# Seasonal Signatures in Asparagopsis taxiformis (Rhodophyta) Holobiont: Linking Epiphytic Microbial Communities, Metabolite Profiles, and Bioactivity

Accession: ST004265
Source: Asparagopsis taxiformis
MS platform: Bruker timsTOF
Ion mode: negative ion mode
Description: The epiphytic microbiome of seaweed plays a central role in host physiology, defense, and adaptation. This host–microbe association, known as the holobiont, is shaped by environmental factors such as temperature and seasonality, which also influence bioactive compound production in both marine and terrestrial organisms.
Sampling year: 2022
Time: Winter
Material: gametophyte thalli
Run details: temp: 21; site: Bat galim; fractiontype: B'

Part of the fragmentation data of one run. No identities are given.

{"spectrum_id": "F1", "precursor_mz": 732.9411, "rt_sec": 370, "ions": [[276.787, 1], [126.905, 100]]}

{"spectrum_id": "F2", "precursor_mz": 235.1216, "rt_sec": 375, "ions": [[177.092, 100]]}

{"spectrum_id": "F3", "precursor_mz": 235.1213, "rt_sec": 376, "ions": [[235.122, 92], [217.089, 60], [177.097, 100]]}

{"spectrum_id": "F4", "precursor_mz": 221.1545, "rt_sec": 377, "ions": [[221.155, 100]]}

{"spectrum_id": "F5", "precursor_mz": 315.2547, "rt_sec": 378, "ions": [[315.256, 100], [297.247, 19]]}

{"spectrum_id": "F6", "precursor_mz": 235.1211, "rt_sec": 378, "ions": [[177.092, 100]]}

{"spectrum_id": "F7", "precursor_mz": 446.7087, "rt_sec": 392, "ions": [[126.906, 100]]}

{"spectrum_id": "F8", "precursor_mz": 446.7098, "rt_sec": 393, "ions": [[138.940, 100]]}

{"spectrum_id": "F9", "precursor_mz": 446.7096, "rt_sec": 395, "ions": [[182.826, 23], [160.844, 19], [158.845, 28], [140.938, 100], [138.941, 54]]}

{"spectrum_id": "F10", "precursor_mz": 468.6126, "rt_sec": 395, "ions": [[425.089, 34], [178.055, 31], [126.905, 100]]}

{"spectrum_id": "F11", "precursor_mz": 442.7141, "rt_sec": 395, "ions": [[334.892, 91], [138.941, 100], [126.907, 89]]}

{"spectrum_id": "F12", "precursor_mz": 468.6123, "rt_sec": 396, "ions": [[407.271, 13], [126.906, 100]]}

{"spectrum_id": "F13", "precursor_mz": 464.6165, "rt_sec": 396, "ions": [[126.905, 100]]}

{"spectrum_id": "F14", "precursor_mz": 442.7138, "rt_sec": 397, "ions": [[138.942, 100]]}

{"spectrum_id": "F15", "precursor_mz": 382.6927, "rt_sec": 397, "ions": [[297.152, 100]]}

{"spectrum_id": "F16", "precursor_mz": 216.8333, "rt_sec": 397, "ions": [[174.836, 24], [172.844, 100]]}

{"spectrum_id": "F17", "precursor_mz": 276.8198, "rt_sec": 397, "ions": [[277.183, 100]]}

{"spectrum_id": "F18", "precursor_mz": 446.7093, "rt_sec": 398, "ions": [[140.940, 63], [126.905, 100]]}

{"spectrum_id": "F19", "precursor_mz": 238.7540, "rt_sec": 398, "ions": [[238.754, 89], [221.067, 100]]}

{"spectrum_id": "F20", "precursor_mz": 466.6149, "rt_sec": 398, "ions": [[126.904, 100]]}

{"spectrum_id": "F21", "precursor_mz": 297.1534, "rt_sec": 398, "ions": [[297.152, 100]]}

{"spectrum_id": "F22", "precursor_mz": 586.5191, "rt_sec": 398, "ions": [[200.842, 50], [126.905, 100]]}

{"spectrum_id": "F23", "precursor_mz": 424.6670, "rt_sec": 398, "ions": [[347.007, 82], [286.972, 89], [285.976, 100], [126.906, 65]]}

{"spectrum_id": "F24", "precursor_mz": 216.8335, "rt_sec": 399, "ions": [[172.843, 100]]}

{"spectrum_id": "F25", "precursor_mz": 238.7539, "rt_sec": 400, "ions": [[238.755, 100]]}

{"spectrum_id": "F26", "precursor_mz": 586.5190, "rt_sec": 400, "ions": [[126.905, 100]]}

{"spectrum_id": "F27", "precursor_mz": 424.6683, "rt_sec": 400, "ions": [[344.757, 57], [284.974, 100], [206.951, 43], [126.905, 99]]}

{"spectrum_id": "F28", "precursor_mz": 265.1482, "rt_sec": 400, "ions": [[265.150, 100], [182.922, 34], [126.903, 50]]}

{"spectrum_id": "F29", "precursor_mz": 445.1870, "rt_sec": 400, "ions": [[282.822, 70], [277.187, 100], [140.939, 78]]}

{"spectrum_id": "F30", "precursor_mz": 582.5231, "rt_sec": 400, "ions": [[198.012, 24], [126.905, 100]]}

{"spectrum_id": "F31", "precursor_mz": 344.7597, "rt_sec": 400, "ions": [[126.905, 100]]}

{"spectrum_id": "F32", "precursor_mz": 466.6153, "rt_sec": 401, "ions": [[126.906, 100]]}

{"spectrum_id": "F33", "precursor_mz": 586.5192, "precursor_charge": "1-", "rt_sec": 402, "ions": [[126.905, 100]]}

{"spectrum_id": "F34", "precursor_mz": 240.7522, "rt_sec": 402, "ions": [[240.752, 100]]}

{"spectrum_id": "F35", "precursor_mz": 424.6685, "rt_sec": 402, "ions": [[343.751, 68], [126.906, 100]]}

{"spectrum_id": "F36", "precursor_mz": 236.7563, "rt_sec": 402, "ions": [[236.756, 100]]}

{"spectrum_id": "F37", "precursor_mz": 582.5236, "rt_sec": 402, "ions": [[160.926, 32], [126.905, 100]]}

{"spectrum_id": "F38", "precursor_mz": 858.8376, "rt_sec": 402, "ions": [[276.800, 1], [126.905, 100]]}

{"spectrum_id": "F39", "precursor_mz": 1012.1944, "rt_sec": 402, "ions": [[590.514, 12], [589.527, 9], [588.516, 60], [586.520, 96], [584.520, 46], [582.525, 10], [504.595, 5], [426.668, 6], [424.668, 12], [422.674, 7], [346.756, 17], [346.738, 7], [345.763, 8], [344.758, 26], [242.749, 24], [240.752, 98], [238.754, 100], [236.757, 22], [162.843, 25], [160.843, 79], [158.846, 27], [126.905, 10]]}

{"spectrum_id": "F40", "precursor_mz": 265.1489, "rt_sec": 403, "ions": [[265.147, 100]]}

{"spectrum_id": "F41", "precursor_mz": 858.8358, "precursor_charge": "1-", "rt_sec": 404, "ions": [[126.905, 100]]}

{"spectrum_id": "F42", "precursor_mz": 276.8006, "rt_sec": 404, "ions": [[276.798, 100], [126.905, 68]]}

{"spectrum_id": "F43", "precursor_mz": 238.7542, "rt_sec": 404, "ions": [[238.756, 100]]}

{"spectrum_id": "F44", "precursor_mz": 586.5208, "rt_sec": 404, "ions": [[298.152, 17], [126.905, 100]]}

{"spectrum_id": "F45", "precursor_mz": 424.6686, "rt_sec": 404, "ions": [[288.738, 38], [126.906, 100]]}

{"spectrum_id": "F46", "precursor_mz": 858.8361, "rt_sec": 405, "ions": [[230.813, 1], [182.824, 1], [126.905, 100]]}

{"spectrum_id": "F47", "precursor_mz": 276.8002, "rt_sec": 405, "ions": [[126.905, 100]]}

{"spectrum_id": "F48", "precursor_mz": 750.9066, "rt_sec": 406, "ions": [[288.780, 4], [126.905, 100]]}

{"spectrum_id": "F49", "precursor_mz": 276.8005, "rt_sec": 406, "ions": [[276.798, 78], [126.908, 100]]}

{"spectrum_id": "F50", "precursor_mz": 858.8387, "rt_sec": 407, "ions": [[126.905, 100]]}

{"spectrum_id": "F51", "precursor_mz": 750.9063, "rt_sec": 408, "ions": [[288.779, 2], [126.905, 100]]}

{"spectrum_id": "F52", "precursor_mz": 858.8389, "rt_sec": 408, "ions": [[858.840, 1], [276.802, 2], [126.905, 100]]}

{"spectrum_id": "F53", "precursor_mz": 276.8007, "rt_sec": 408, "ions": [[126.906, 100]]}

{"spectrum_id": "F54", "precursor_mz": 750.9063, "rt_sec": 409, "ions": [[661.341, 2], [228.812, 2], [126.905, 100]]}

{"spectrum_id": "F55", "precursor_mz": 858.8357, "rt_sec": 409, "ions": [[858.839, 2], [126.905, 100]]}

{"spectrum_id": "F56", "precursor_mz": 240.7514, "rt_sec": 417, "ions": [[240.752, 100]]}

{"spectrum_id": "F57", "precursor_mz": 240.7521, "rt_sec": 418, "ions": [[240.755, 100]]}

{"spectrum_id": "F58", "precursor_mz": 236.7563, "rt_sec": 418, "ions": [[236.752, 100]]}

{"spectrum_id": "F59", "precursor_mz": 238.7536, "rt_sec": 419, "ions": [[238.750, 100], [221.068, 82]]}

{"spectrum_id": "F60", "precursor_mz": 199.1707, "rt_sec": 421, "ions": [[199.171, 100]]}
